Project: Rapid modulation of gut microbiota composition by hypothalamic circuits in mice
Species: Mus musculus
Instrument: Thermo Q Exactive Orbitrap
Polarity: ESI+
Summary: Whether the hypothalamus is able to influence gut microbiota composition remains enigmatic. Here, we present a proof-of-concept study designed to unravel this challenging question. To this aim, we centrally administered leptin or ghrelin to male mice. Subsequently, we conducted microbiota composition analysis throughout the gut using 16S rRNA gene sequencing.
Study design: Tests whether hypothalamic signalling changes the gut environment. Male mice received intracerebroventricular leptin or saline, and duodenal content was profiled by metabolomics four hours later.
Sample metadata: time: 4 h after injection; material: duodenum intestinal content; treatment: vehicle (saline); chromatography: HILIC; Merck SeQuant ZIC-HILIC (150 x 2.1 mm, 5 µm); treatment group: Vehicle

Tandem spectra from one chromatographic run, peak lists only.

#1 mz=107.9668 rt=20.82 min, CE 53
53.0250 <25>
62.9998 <100>
92.0039 <26>

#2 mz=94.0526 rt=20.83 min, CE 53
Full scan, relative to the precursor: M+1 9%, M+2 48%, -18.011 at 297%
50.4982 <97>
51.3759 <100>
55.3259 <97>
55.7968 <84>

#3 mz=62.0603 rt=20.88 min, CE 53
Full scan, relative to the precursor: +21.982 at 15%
62.0604 <100>

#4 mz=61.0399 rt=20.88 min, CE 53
61.0287 <41>
61.0400 <94>
61.0845 <100>

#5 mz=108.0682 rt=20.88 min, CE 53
54.0300 <33>
56.9575 <31>
62.9998 <100>

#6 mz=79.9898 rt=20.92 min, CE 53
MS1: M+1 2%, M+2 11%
61.2994 <100>

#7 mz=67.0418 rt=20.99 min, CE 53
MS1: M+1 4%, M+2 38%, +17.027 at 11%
50.2930 <100>

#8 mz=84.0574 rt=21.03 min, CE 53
55.9728 <21>
56.0499 <100>
63.9123 <17>
68.0257 <21>

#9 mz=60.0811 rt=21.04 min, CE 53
52.0076 <1>
60.0811 <100>

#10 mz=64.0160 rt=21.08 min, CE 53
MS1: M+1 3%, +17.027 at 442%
56.9077 <40>
64.0184 <100>

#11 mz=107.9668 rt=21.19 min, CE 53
55.4522 <32>
62.4312 <30>
62.9998 <100>
72.0810 <31>
78.7588 <31>
94.4115 <42>
104.5637 <40>

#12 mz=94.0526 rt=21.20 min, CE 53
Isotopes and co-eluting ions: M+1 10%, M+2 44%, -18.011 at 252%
52.0187 <83>
79.9097 <68>
92.0033 <100>

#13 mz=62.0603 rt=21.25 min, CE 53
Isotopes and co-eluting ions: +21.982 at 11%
50.4943 <9>
51.3225 <10>
51.6053 <8>
56.8679 <9>
57.9384 <9>
62.0604 <100>

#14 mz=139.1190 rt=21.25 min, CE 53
54.9691 <18>
92.1106 <100>
93.0451 <26>
121.0400 <26>

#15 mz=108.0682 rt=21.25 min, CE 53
60.3968 <27>
62.9999 <100>
63.6280 <30>
64.7701 <30>
72.0809 <34>
82.2310 <28>

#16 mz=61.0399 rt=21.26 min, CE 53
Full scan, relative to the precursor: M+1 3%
61.0286 <54>
61.0399 <100>
61.0779 <14>
61.0844 <100>

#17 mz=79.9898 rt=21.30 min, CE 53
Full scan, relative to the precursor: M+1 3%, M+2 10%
59.5833 <100>
60.0858 <95>
61.5480 <79>
62.6839 <89>
68.6684 <89>
70.6903 <74>

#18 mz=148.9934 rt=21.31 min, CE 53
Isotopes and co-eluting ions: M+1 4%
84.0802 <44>
92.0004 <100>
92.0063 <96>
117.9118 <49>

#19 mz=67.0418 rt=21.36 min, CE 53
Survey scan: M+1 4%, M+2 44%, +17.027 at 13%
53.3431 <100>
54.2433 <83>

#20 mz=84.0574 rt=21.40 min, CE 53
51.1969 <23>
56.0497 <100>
57.1827 <25>
62.5748 <21>
69.2942 <27>

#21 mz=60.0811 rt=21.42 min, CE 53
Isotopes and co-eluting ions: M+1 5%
60.0447 <5>
60.0475 <1>
60.0560 <2>
60.0811 <100>

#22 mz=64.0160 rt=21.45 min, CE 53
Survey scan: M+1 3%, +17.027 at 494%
58.4653 <100>
58.9131 <91>

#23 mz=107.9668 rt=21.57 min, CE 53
62.9998 <100>
68.9250 <24>

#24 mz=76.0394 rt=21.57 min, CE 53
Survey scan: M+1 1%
58.0655 <100>

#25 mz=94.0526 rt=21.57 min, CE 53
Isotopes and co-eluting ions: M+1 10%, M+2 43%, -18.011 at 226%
51.6753 <86>
53.4477 <76>
55.1233 <76>
64.1413 <92>
68.2474 <100>
82.5012 <88>

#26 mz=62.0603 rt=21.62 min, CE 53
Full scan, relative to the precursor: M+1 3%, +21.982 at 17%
50.9820 <11>
62.0604 <100>

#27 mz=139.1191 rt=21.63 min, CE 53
64.1190 <31>
83.3346 <38>
92.1106 <100>

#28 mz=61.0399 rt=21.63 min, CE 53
53.3935 <12>
61.0400 <100>

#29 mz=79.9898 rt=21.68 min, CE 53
52.2097 <93>
71.0094 <85>
71.2893 <100>

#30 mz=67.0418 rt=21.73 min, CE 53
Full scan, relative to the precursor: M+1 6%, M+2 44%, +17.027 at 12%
58.4691 <65>
67.0418 <100>

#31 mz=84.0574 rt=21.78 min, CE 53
56.0499 <100>
62.9714 <32>

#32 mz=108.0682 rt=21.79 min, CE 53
62.9998 <100>
81.9250 <41>

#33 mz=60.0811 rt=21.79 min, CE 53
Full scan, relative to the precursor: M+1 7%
60.0447 <4>
60.0560 <3>
60.0811 <100>

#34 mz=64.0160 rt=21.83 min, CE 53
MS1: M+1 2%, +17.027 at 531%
58.2020 <57>
64.0184 <100>

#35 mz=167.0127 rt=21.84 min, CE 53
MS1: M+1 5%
79.0922 <17>
84.9597 <23>
104.0577 <82>
121.0845 <100>

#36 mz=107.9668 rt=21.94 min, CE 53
50.3534 <31>
52.7857 <38>
58.1578 <32>
62.3681 <33>
62.9999 <100>
67.1535 <38>
72.6375 <36>
75.1542 <35>
89.3646 <43>
99.1021 <42>

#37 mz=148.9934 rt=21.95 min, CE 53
50.1098 <91>
65.1096 <96>
77.5650 <97>
78.6811 <97>
117.4680 <100>

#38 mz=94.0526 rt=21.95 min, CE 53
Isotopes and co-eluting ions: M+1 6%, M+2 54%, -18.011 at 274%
52.0188 <100>
70.0580 <66>
90.6397 <71>

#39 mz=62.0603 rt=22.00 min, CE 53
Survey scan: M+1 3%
50.6348 <10>
62.0603 <100>

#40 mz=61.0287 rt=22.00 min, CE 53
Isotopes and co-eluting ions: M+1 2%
53.4677 <27>
53.9911 <25>
58.2745 <24>
61.0286 <100>

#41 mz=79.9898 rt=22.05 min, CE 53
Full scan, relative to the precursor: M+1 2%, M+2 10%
64.9479 <100>
67.3370 <91>

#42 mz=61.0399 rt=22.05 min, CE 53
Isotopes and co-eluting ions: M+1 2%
59.4400 <10>
61.0399 <100>

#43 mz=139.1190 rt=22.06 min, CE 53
50.8331 <20>
57.7850 <22>
60.5306 <16>
72.2904 <18>
92.1103 <100>
99.2544 <21>

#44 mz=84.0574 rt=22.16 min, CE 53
56.0500 <100>
69.9930 <29>

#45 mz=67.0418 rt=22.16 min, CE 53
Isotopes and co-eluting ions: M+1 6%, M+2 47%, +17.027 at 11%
56.6634 <57>
60.4761 <70>
67.0420 <100>

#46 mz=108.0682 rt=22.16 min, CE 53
51.7620 <33>
53.6849 <27>
59.2179 <30>
63.0000 <100>
63.4071 <30>
64.8463 <28>
90.7184 <32>

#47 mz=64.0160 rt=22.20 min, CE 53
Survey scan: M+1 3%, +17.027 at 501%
51.7904 <45>
52.5698 <50>
59.9155 <58>
62.0953 <54>
64.0184 <100>

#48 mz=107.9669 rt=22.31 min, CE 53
62.9998 <100>
65.0174 <30>
72.0810 <32>
73.9674 <28>

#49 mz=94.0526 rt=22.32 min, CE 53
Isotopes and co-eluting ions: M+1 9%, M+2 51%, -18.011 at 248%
51.2026 <83>
53.6153 <90>
62.3758 <97>
70.5202 <99>
86.7343 <100>

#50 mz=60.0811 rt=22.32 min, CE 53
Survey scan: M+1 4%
60.0448 <5>
60.0561 <2>
60.0812 <100>

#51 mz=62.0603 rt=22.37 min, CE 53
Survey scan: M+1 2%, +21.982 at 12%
51.4257 <8>
56.7362 <10>
57.0870 <8>
59.2594 <10>
62.0603 <100>

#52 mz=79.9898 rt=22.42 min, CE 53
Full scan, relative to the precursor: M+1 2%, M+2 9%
54.0660 <81>
64.1351 <100>
65.0574 <78>
65.9326 <95>
67.7685 <92>
72.6543 <99>
78.4093 <91>

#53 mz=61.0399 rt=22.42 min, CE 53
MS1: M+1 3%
51.0668 <8>
61.0399 <100>

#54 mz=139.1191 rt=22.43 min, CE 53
92.0042 <61>
92.1052 <21>
92.1102 <100>
95.0604 <23>

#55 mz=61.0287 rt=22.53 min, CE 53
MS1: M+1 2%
51.5616 <28>
54.6822 <27>
61.0287 <100>

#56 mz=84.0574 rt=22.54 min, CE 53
55.9684 <27>
56.0498 <100>
84.0560 <30>

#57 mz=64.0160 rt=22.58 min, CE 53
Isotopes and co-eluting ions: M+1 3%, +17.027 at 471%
51.3211 <57>
51.8131 <52>
64.0183 <100>

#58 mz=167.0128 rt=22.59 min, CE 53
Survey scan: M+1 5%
84.9595 <15>
104.0578 <42>
115.9674 <17>
121.0842 <100>

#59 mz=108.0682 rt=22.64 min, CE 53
62.9999 <100>
100.8840 <39>

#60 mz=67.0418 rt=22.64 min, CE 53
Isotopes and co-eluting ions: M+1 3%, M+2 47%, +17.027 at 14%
58.6145 <100>
63.3328 <87>

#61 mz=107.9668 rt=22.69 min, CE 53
62.9998 <100>
72.0808 <32>

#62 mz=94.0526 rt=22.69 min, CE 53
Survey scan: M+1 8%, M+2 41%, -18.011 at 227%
50.4263 <61>
50.6761 <78>
52.0187 <100>
53.6260 <71>
55.3207 <72>
60.9102 <75>
61.2500 <63>
62.5840 <70>
63.5904 <63>
83.7792 <73>

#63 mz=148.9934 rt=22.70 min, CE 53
56.1803 <83>
57.4248 <83>
73.7535 <85>
79.2492 <89>
121.1094 <90>
138.2093 <100>
138.6510 <86>
144.0193 <95>
